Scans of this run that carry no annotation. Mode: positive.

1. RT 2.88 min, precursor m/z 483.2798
m/z,intensity (%)
89.056,100
111.068,11
133.085,79
134.090,16
144.075,58
166.088,54
177.112,39
188.102,50
210.116,33
221.139,16
232.130,15
239.147,8
243.148,9
254.145,18
265.164,18
267.132,8
276.163,8
279.124,9
283.150,15
283.179,14
309.173,8
354.225,9
418.096,8
436.678,8
480.249,19
481.175,12
481.198,18
481.251,59

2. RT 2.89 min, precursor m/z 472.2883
m/z,intensity (%)
80.052,19
89.056,77
90.058,16
107.069,13
111.072,13
124.080,32
131.068,10
133.084,100
146.091,15
155.100,46
164.106,15
177.111,81
188.101,12
199.131,13
221.139,46
225.148,18
232.135,18
243.150,27
261.113,12
263.126,14
265.142,15
283.174,11
309.191,18
315.110,12
337.145,11
469.234,11
469.276,44
470.244,23

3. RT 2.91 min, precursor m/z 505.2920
m/z,intensity (%)
80.051,11
89.057,100
133.084,84
144.075,52
155.097,11
166.089,71
177.108,19
182.050,10
188.102,46
199.125,13
207.067,9
210.115,21
221.140,20
232.126,14
233.077,13
243.151,17
254.139,16
276.158,15
293.104,17
293.135,19
293.170,11
294.105,11
295.187,9
299.143,10
502.254,11
502.802,11
503.268,9
505.294,15

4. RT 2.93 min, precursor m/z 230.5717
m/z,intensity (%)
105.030,100
106.034,15
145.015,12
149.058,28
150.060,23
160.990,10
163.026,19
179.002,25
181.038,9
197.012,54
198.015,9
207.054,17
212.101,6
213.103,3
215.024,38
216.026,3
225.062,11

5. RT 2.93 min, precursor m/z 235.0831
m/z,intensity (%)
105.032,9
149.058,7
152.043,4
157.104,4
233.049,6
233.079,100
235.084,94

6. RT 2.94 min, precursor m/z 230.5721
m/z,intensity (%)
105.030,100
106.038,7
135.113,3
145.013,7
149.058,16
150.061,13
151.063,4
153.091,4
160.990,17
163.026,18
165.992,4
179.000,27
184.170,3
197.012,33
207.053,29
215.024,36
216.024,3
223.027,3
225.061,10
227.074,4

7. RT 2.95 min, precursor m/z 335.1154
m/z,intensity (%)
105.030,5
160.991,4
178.999,3
207.054,4
225.065,3
230.070,100
231.074,10
232.074,3
267.055,6

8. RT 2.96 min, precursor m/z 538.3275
m/z,intensity (%)
89.058,82
124.080,20
131.070,14
133.083,100
146.091,9
155.103,23
156.012,9
177.112,91
180.107,9
184.084,16
199.125,12
207.066,10
208.127,9
221.137,32
230.070,17
233.083,9
243.151,15
281.096,9
326.168,9
327.193,15
337.103,9
365.141,10
455.238,9
500.165,10
527.807,14
535.289,25
535.776,14
536.308,20

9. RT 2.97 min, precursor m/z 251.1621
m/z,intensity (%)
89.052,5
107.087,4
119.047,6
121.061,4
125.056,7
125.091,6
133.078,4
143.097,4
149.058,4
166.083,5
168.058,7
180.050,5
187.122,4
195.107,5
196.087,5
199.042,5
202.026,4
207.177,5
208.161,5
211.082,7
214.127,4
217.062,5
217.127,4
232.073,4
237.055,4
243.117,5
247.090,13
251.162,100

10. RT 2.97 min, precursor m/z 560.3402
m/z,intensity (%)
80.050,14
87.040,8
89.057,43
102.064,9
111.077,9
124.081,18
133.084,100
155.098,18
175.098,9
177.113,37
199.122,14
221.142,18
223.151,11
233.076,14
235.096,9
243.150,22
291.135,8
321.165,9
337.107,45
347.147,9
349.169,8
349.204,11
351.181,36
351.211,25
352.180,8
399.174,10
557.801,12
558.319,13

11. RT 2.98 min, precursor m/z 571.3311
m/z,intensity (%)
87.041,16
89.056,50
102.066,19
133.086,49
137.051,10
144.074,28
166.088,49
177.113,47
181.046,30
184.072,70
185.062,16
188.103,20
210.115,15
221.139,14
232.129,26
254.143,25
285.084,13
301.055,12
337.102,27
347.164,10
365.136,100
365.170,15
365.191,14
393.119,10
403.239,14
568.300,21
568.355,15
569.312,34

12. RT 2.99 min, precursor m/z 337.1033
m/z,intensity (%)
181.051,2
335.184,35
337.106,100

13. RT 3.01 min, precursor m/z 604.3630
m/z,intensity (%)
89.054,42
133.083,51
144.077,27
155.096,27
177.112,100
181.050,23
199.131,23
221.135,26
235.100,22
277.104,44
283.177,30
289.109,18
289.148,29
290.098,21
293.175,19
305.150,21
315.105,29
338.105,23
349.169,19
349.201,27
351.175,60
351.216,33
353.215,19
364.155,21
379.207,19
425.144,29
518.232,19
528.280,21

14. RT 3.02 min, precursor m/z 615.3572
m/z,intensity (%)
89.058,50
133.083,53
144.077,50
159.146,23
166.090,100
177.110,27
199.126,21
221.134,21
231.136,18
254.148,18
265.177,28
275.149,22
277.108,29
283.168,35
298.681,21
305.131,51
335.184,49
337.106,59
365.176,20
387.148,36
417.152,32
452.530,20
612.340,76
613.236,27
613.280,30
613.311,52
613.353,71
615.361,50

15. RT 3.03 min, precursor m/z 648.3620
m/z,intensity (%)
89.057,8
133.084,10
144.076,4
175.092,3
177.088,3
221.129,6
232.132,5
243.081,3
248.104,4
276.161,3
331.125,3
335.170,6
337.065,5
337.104,83
337.197,4
338.106,9
351.181,3
439.208,3
443.193,7
489.173,3
541.328,5
565.258,3
629.217,4
645.272,4
645.889,8
646.353,6
646.383,7
648.360,100

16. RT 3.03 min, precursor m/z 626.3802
m/z,intensity (%)
133.082,7
177.112,4
243.149,3
277.102,3
393.973,3
541.011,5
622.029,11
623.033,100
623.310,5
624.034,33

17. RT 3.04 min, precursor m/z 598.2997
m/z,intensity (%)
184.073,78
185.076,6
307.170,5
337.106,4
595.343,18
596.343,7
598.300,100

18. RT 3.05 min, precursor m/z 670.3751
m/z,intensity (%)
81.027,7
124.080,4
133.087,11
177.111,5
184.071,6
191.116,4
195.102,5
221.121,4
243.159,7
279.168,4
291.195,4
309.109,4
337.095,5
341.413,4
353.186,5
356.174,5
364.227,4
367.205,5
375.158,5
379.217,4
479.189,4
622.136,4
667.367,8
667.888,9
668.336,8
668.376,6
668.681,5
670.373,100

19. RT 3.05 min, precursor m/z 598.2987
m/z,intensity (%)
177.135,4
184.072,94
185.073,5
233.147,4
249.150,5
282.174,7
283.153,6
305.132,6
331.214,5
337.110,8
338.104,5
347.153,5
353.137,6
356.216,5
369.225,8
404.143,5
410.193,6
411.258,6
419.265,6
457.900,5
463.252,5
480.728,5
505.126,5
549.784,4
567.349,4
595.342,49
596.344,22
598.299,100

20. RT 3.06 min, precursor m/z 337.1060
m/z,intensity (%)
97.065,1
123.953,1
135.119,1
137.056,1
153.090,1
161.095,1
167.069,1
169.047,2
178.067,1
188.105,1
207.137,1
227.106,1
262.096,1
281.116,1
282.083,1
290.194,1
294.131,1
299.189,1
303.206,1
305.179,1
306.042,1
317.096,1
319.161,1
321.214,1
322.130,1
326.141,1
335.184,8
337.105,100

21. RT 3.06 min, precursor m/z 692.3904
m/z,intensity (%)
83.046,7
115.059,5
125.060,5
133.084,13
134.093,5
151.070,5
177.114,8
188.105,11
232.130,7
283.167,5
298.168,8
317.168,5
319.197,7
337.104,15
351.193,8
351.215,8
375.181,6
377.197,7
379.199,7
381.189,6
431.233,5
446.243,5
504.252,5
681.907,6
689.388,6
689.906,14
690.412,12
692.391,100

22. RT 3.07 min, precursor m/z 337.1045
m/z,intensity (%)
105.033,1
127.062,1
131.079,1
133.086,1
165.092,1
176.070,1
177.075,1
187.103,1
204.024,1
205.099,1
214.108,1
227.155,1
235.103,1
240.121,1
243.121,1
253.145,1
287.042,1
291.183,1
295.053,1
300.080,1
303.199,1
317.238,1
319.192,1
321.170,1
321.241,1
335.130,2
335.184,18
337.106,100

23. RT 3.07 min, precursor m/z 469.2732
m/z,intensity (%)
89.055,21
133.083,12
144.077,11
146.099,8
157.077,8
167.107,8
177.111,11
188.113,7
223.139,11
233.072,9
235.127,7
251.093,13
261.103,13
263.124,9
287.019,8
295.093,9
309.130,8
334.143,7
375.096,7
376.138,10
381.096,7
387.067,10
431.289,10
449.273,8
466.246,9
467.183,7
467.231,49
467.264,100

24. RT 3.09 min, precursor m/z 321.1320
m/z,intensity (%)
106.047,4
141.053,3
141.081,6
149.136,3
154.003,3
155.101,3
167.040,4
205.080,3
207.103,5
219.089,7
221.118,4
229.069,4
232.112,4
234.097,4
245.156,3
249.105,3
258.106,4
259.096,4
275.088,3
294.134,4
295.118,3
295.152,4
303.118,3
306.172,4
310.879,4
319.112,9
319.158,6
321.132,100

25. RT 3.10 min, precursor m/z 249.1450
m/z,intensity (%)
123.043,4
124.048,4
137.960,3
151.107,3
160.109,2
164.034,3
165.055,4
167.023,3
167.067,3
167.098,3
179.000,3
181.119,3
182.967,2
183.111,2
193.080,3
193.163,3
212.033,4
213.064,5
219.058,3
230.156,3
231.099,3
234.195,2
236.119,3
237.117,3
245.072,3
247.079,12
249.146,100

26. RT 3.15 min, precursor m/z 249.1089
m/z,intensity (%)
81.066,4
85.061,3
95.039,3
99.085,3
123.039,3
123.117,4
127.880,2
131.084,3
135.103,3
151.031,5
151.108,2
162.052,4
175.062,4
191.112,3
195.070,4
207.063,5
214.105,3
218.115,3
220.119,4
221.102,4
227.078,3
228.104,4
242.924,2
249.112,100

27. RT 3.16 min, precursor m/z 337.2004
m/z,intensity (%)
111.071,2
123.062,2
125.021,2
163.070,2
163.119,2
169.120,2
170.059,2
173.131,2
177.005,3
177.126,2
183.103,5
190.090,2
201.257,2
203.063,2
205.123,2
229.008,3
241.096,2
243.053,2
251.112,2
277.161,2
292.149,2
293.210,2
317.170,3
319.191,4
335.145,5
335.184,30
335.234,2
337.198,100

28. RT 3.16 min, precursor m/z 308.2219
m/z,intensity (%)
99.085,13
107.083,15
121.098,12
125.057,18
137.054,15
149.073,14
155.069,13
155.104,14
157.083,12
178.088,17
186.137,14
186.988,14
190.936,13
196.036,13
215.087,23
223.065,19
229.154,14
231.113,13
247.132,17
253.171,13
277.138,13
278.973,13
290.219,20
291.193,23
291.220,18
293.188,15
306.180,36
308.225,100

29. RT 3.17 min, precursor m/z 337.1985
m/z,intensity (%)
101.021,1
106.035,1
123.127,1
133.083,2
139.101,2
145.095,2
149.059,2
165.067,1
181.117,2
215.144,1
219.107,1
229.084,2
235.125,2
247.086,2
248.120,1
256.082,2
259.135,3
261.151,2
277.144,2
285.081,1
289.160,2
317.169,2
319.203,4
335.182,19
337.199,100

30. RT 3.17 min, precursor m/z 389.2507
m/z,intensity (%)
115.071,6
140.105,4
175.148,4
208.104,5
210.189,5
217.088,5
223.059,5
224.987,6
233.039,5
233.091,6
233.118,4
242.050,5
273.112,5
284.115,5
289.136,5
293.999,5
319.201,6
333.174,5
336.192,7
337.114,7
345.210,5
347.114,4
351.193,5
351.252,7
372.257,4
387.214,16
387.258,8
389.250,100

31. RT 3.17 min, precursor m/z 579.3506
m/z,intensity (%)
89.057,31
133.090,10
141.088,9
155.098,19
177.111,17
184.076,14
185.081,10
196.086,9
201.181,8
221.138,18
265.139,14
266.155,8
267.156,21
331.229,8
335.181,8
337.102,24
337.199,19
351.142,8
351.216,8
353.156,10
365.136,8
366.116,10
366.140,8
366.194,8
441.173,9
491.246,8
577.331,36
579.348,100

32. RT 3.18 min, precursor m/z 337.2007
m/z,intensity (%)
99.038,3
99.078,3
113.054,3
139.108,5
143.082,3
143.102,3
147.036,3
151.036,3
153.095,4
175.148,3
195.068,3
195.101,3
211.095,3
215.073,5
215.138,3
229.111,6
231.092,5
276.188,3
284.936,3
285.177,3
291.080,3
291.130,4
317.175,5
319.171,4
320.126,3
327.674,3
335.183,40
337.200,100

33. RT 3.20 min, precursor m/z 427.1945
m/z,intensity (%)
167.102,7
179.103,8
189.138,6
203.107,5
223.097,5
223.139,8
227.092,5
227.148,8
236.060,5
247.130,5
257.063,5
262.121,6
263.122,6
285.113,6
311.162,11
317.202,5
351.217,10
353.670,5
365.203,6
373.236,7
375.104,5
394.261,6
395.239,9
409.237,5
425.180,9
425.212,45
425.253,18
427.194,100

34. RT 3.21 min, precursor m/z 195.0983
m/z,intensity (%)
81.025,9
89.054,10
99.079,9
107.085,6
113.060,9
121.099,7
122.105,11
131.043,5
135.044,5
135.111,5
139.105,5
149.090,5
155.066,5
164.095,7
169.045,6
177.090,7
177.112,6
177.136,7
184.950,5
195.099,100

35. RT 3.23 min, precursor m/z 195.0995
m/z,intensity (%)
95.045,10
95.057,10
105.057,9
117.073,8
133.098,6
135.071,8
149.026,8
152.113,10
152.968,6
159.076,7
176.069,8
176.148,6
177.066,6
177.122,6
179.065,7
195.097,100

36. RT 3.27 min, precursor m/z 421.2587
m/z,intensity (%)
99.040,6
123.039,8
123.071,6
163.112,7
184.140,8
203.026,6
207.100,8
209.153,6
224.150,7
228.150,6
235.193,5
237.134,5
274.228,6
285.059,6
305.129,6
309.135,5
311.136,5
333.199,7
336.188,7
340.104,6
343.104,5
348.087,5
365.197,7
400.744,6
403.260,7
405.364,6
419.239,70
421.254,100

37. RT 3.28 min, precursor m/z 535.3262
m/z,intensity (%)
89.058,9
109.088,11
137.093,9
184.076,16
215.063,11
215.142,11
221.136,12
226.095,9
227.098,12
233.076,17
322.151,9
335.157,12
335.187,14
337.103,18
339.186,9
361.175,10
380.081,9
384.059,9
419.189,15
443.210,10
477.288,10
514.789,9
517.264,9
519.330,10
532.294,12
532.791,9
533.268,100
533.308,46

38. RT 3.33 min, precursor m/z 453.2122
m/z,intensity (%)
123.077,4
133.084,4
136.996,3
157.080,4
193.124,6
205.115,4
225.111,4
235.110,3
248.051,4
263.118,5
281.077,3
317.178,4
323.187,3
335.185,36
336.189,6
348.146,4
351.215,4
391.247,4
393.230,11
406.308,3
415.250,4
450.252,3
451.265,100
453.209,73

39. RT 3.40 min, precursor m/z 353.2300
m/z,intensity (%)
107.080,1
121.103,1
123.113,3
127.073,1
155.076,1
167.139,1
171.097,2
202.013,1
205.107,1
207.095,1
207.176,1
209.087,1
216.100,1
230.159,1
231.968,3
245.045,1
267.113,2
271.084,1
276.170,1
293.169,1
293.214,2
295.112,1
299.032,1
316.207,1
317.169,2
336.160,1
351.215,12
353.230,100

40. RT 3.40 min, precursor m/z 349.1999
m/z,intensity (%)
79.049,2
85.048,3
107.045,2
109.062,2
109.094,2
123.050,2
134.067,4
141.087,2
171.101,4
173.115,7
183.102,3
185.113,2
189.156,2
195.139,3
201.988,2
205.126,2
213.150,3
257.154,3
262.007,2
277.216,5
279.109,3
293.215,3
295.230,5
338.175,2
347.111,7
347.150,22
347.187,9
349.199,100

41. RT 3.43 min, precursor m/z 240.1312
m/z,intensity (%)
105.031,21
117.089,12
163.074,100
164.078,10

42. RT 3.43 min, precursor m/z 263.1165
m/z,intensity (%)
261.111,100
263.115,31

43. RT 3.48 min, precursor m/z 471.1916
m/z,intensity (%)
149.060,5
153.087,9
156.074,6
179.106,6
195.137,5
209.149,6
214.088,6
227.129,27
228.130,6
231.120,7
233.076,31
243.126,6
245.065,8
259.100,14
261.110,40
262.115,12
263.070,6
283.062,6
295.155,5
301.101,17
327.688,5
433.254,6
453.333,8
468.266,7
468.328,6
469.224,6
469.258,22
471.191,100

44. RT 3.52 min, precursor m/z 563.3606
m/z,intensity (%)
80.051,5
89.056,21
124.081,14
133.081,5
168.112,5
177.112,7
182.055,4
215.142,4
232.129,6
233.080,6
245.135,5
247.131,5
248.172,5
249.137,7
293.168,6
325.199,5
337.102,13
351.192,8
363.220,5
365.159,7
395.198,5
407.253,5
447.283,10
467.298,6
473.289,5
490.286,5
561.339,57
563.355,100

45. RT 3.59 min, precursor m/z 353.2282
m/z,intensity (%)
107.083,3
109.093,3
145.093,2
161.089,3
165.090,2
172.949,2
185.056,2
193.119,2
197.098,2
224.024,3
227.083,4
230.170,2
244.100,2
248.117,2
252.128,2
262.936,3
267.121,3
271.929,2
273.063,2
316.219,3
319.195,2
322.104,2
333.139,2
333.256,3
336.214,2
337.164,3
351.218,52
353.230,100

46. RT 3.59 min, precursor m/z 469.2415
m/z,intensity (%)
99.042,10
100.043,8
123.041,9
133.102,7
163.072,12
165.084,10
166.092,9
171.104,11
183.098,13
189.124,8
209.078,9
223.137,8
227.123,17
229.087,8
233.076,12
261.111,18
262.050,8
272.130,8
309.166,8
403.287,8
413.209,10
449.253,26
466.245,18
466.293,11
467.163,10
467.221,31
467.263,45
469.241,100

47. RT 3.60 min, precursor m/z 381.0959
m/z,intensity (%)
95.081,5
99.078,3
147.082,4
150.133,4
157.111,4
167.112,4
177.129,4
177.162,4
187.155,6
202.115,4
204.106,5
217.206,4
229.093,3
233.079,19
234.083,8
234.147,4
235.816,4
241.100,8
252.092,4
254.088,4
267.074,4
307.274,4
334.233,4
345.241,9
363.287,4
379.206,12
379.247,9
381.096,100

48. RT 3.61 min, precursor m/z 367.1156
m/z,intensity (%)
99.043,6
109.089,5
137.091,5
145.105,5
151.067,5
152.994,5
161.093,5
163.080,7
175.126,5
180.987,11
185.025,6
192.973,6
207.072,6
209.061,8
223.132,6
232.099,6
243.088,7
249.110,5
255.090,7
291.169,5
293.134,7
295.084,7
343.179,5
349.203,7
365.138,100
365.191,39
365.227,27
365.290,5

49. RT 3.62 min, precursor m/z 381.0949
m/z,intensity (%)
141.085,8
153.090,7
155.142,4
166.999,4
170.124,4
195.136,4
197.116,5
200.134,4
209.110,4
210.124,5
223.067,5
224.960,4
226.108,5
229.158,4
233.080,45
234.083,6
269.153,4
305.173,5
319.034,4
319.261,4
327.128,5
345.245,4
351.180,4
363.233,7
373.166,4
374.727,4
379.209,24
381.095,100

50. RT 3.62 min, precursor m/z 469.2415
m/z,intensity (%)
123.038,8
135.075,10
135.113,8
139.071,8
139.113,9
163.113,8
183.138,7
211.087,8
213.083,7
227.127,7
233.068,7
243.139,10
261.114,17
287.042,7
289.142,7
293.189,9
311.188,12
337.147,7
357.209,8
374.138,8
385.214,8
389.239,9
395.292,7
441.262,7
466.259,20
467.257,33
467.302,12
469.240,100

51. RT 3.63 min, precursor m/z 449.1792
m/z,intensity (%)
149.053,4
181.083,2
191.098,2
203.132,2
205.081,2
225.109,2
227.126,5
229.097,2
233.110,3
241.141,4
242.146,2
245.141,2
249.113,3
299.130,2
316.076,2
333.092,3
337.024,4
373.246,2
393.091,5
397.256,2
413.304,2
429.248,5
430.255,2
446.276,4
447.236,11
447.273,15
447.313,2
449.178,100

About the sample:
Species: Homo sapiens
Acquired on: maXis
Study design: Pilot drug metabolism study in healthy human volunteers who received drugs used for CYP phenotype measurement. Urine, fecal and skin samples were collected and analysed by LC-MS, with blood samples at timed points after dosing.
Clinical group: healthy
Material: skin
Dataset: DrugMetabolism
